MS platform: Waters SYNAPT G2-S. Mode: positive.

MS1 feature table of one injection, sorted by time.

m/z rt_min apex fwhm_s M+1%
881.593 2.01 3.0e3 49 47
693.455 2.01 2.5e3 36 -
1105.582 2.01 1.8e3 16 -
788.602 2.01 1.7e3 6 -
980.589 2.01 1.6e3 7 -
973.500 2.01 1.6e3 4 -
721.498 2.03 5.7e3 28 -
521.306 2.03 2.6e3 58 -
332.668 2.03 2.4e3 12 -
744.444 2.03 1.7e3 12 -
1145.753 2.06 2.2e3 11 -
649.423 2.06 1.6e3 8 -
422.470 2.06 1.5e3 13 -
460.477 2.08 3.3e3 71 -
737.362 2.08 2.5e3 73 -
936.563 2.08 1.9e3 7 -
285.334 2.08 1.6e3 11 -
605.394 2.08 1.6e3 6 -
713.208 2.09 2.7e3 31 -
258.133 2.09 2.5e3 6 -
634.444 2.09 1.4e3 11 -
332.289 2.09 1.3e3 7 -
618.148 2.11 3.0e3 34 -
749.510 2.11 2.9e3 21 -
753.472 2.11 2.5e3 50 -
360.390 2.11 2.0e3 21 -
177.112 2.11 1.8e3 18 -
941.482 2.11 1.7e3 12 -
509.454 2.13 5.5e3 22 -
565.515 2.13 4.2e3 17 -
763.214 2.13 2.3e3 25 -
849.767 2.13 1.9e3 22 -
616.458 2.13 1.9e3 28 -
1061.281 2.13 1.8e3 9 -
906.843 2.13 1.6e3 14 -
437.312 2.13 1.5e3 8 -
347.182 2.13 1.5e3 6 -
832.500 2.13 1.5e3 11 -
577.515 2.15 4.2e3 29 -
663.442 2.15 2.9e3 11 -
585.284 2.15 2.9e3 51 -
695.432 2.15 2.6e3 32 -
288.252 2.15 2.4e3 50 -
693.619 2.15 2.4e3 43 -
659.475 2.15 2.4e3 12 -
684.560 2.15 2.1e3 11 -
760.457 2.15 2.0e3 8 -
605.404 2.15 2.0e3 8 -
958.495 2.15 1.9e3 19 -
256.263 2.15 1.8e3 11 -
507.436 2.15 1.7e3 9 -
549.412 2.15 1.7e3 14 -
408.361 2.15 1.5e3 16 -
338.341 2.16 6.1e3 24 33
441.320 2.16 5.2e3 25 -
146.093 2.16 3.8e3 4 -
810.746 2.16 3.2e3 24 52
845.684 2.16 3.1e3 21 -
547.469 2.16 2.4e3 24 -
838.261 2.16 2.4e3 5 -
331.237 2.16 2.4e3 25 -
533.341 2.16 2.4e3 40 -
681.490 2.16 2.3e3 21 -
1129.308 2.16 2.3e3 6 93
793.536 2.16 2.3e3 23 -
332.621 2.16 2.2e3 6 -
655.372 2.16 2.2e3 9 -
149.024 2.16 2.1e3 44 -
593.438 2.16 1.9e3 28 -
999.691 2.16 1.9e3 9 -
897.725 2.16 1.9e3 10 -
1128.309 2.16 1.8e3 19 -
564.504 2.16 1.7e3 11 -
878.810 2.16 1.5e3 8 -
1059.277 2.18 6.6e3 35 71
549.484 2.18 6.5e3 31 43
822.748 2.18 5.4e3 21 48
909.253 2.18 5.2e3 22 -
808.733 2.18 4.7e3 21 -
850.779 2.18 3.6e3 20 -
521.453 2.18 3.6e3 22 -
575.501 2.18 2.7e3 25 -
703.500 2.18 2.6e3 34 -
722.488 2.18 2.5e3 9 -
876.796 2.18 2.2e3 19 -
835.750 2.18 2.1e3 13 -
360.335 2.18 2.0e3 8 -
512.408 2.18 1.9e3 6 -
679.434 2.18 1.6e3 12 -
783.721 2.18 1.6e3 14 -
357.238 2.18 1.5e3 11 -
461.149 2.20 6.7e3 35 34
535.469 2.20 4.7e3 22 -
820.733 2.20 4.5e3 26 53
579.530 2.20 3.8e3 17 -
824.761 2.20 3.6e3 33 -
792.703 2.20 2.8e3 5 71
469.349 2.20 2.7e3 29 -
768.702 2.20 2.6e3 24 -
655.101 2.20 2.5e3 34 -
